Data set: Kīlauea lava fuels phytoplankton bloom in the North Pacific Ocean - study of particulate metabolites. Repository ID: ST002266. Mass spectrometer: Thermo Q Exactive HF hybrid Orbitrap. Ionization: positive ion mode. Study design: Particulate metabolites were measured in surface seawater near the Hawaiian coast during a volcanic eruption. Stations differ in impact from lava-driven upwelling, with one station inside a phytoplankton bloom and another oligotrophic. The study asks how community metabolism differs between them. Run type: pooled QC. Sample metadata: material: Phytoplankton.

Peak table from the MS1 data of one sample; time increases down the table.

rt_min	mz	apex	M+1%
9.90	205.9279	5.3e4	-
9.90	174.9991	4.5e4	-
9.91	494.8118	4.7e4	-
9.92	102.0275	8.1e4	-
9.92	122.5382	4.6e4	-
9.93	124.0414	1.7e5	-
9.93	200.2010	5.1e4	-
9.93	160.0229	3.9e4	-
9.95	209.0768	8.4e4	-
9.95	123.5454	1.2e5	-
9.95	209.5730	3.8e4	-
9.96	141.9836	7.1e4	-
9.96	290.9637	4.3e4	-
9.96	103.0323	1.8e5	-
9.97	190.0583	4.5e4	-
9.97	90.0088	4.7e4	-
9.98	95.0497	1.6e5	-
9.98	295.1906	8.9e4	-
9.98	277.1801	8.8e4	-
9.98	319.9369	3.9e4	-
9.99	156.9907	3.1e5	-
9.99	111.5381	5.0e4	-
9.99	266.8844	5.7e4	-
10.00	102.0918	8.5e4	-
10.01	274.0356	4.4e4	-
10.01	328.8371	5.0e4	-
10.03	165.0678	1.9e5	-
10.03	302.3055	1.8e5	23
10.03	295.2269	5.7e4	-
10.03	331.2036	4.1e4	-
10.04	315.1957	7.4e4	-
10.05	111.0236	4.3e4	-
10.06	95.0444	4.1e5	-
10.07	156.9907	3.0e5	-
10.07	147.0078	3.9e4	-
10.07	109.0420	8.9e4	-
10.08	99.0141	4.6e4	-
10.08	285.9839	4.5e4	-
10.08	149.0234	9.5e5	8
10.08	188.5635	2.0e5	-
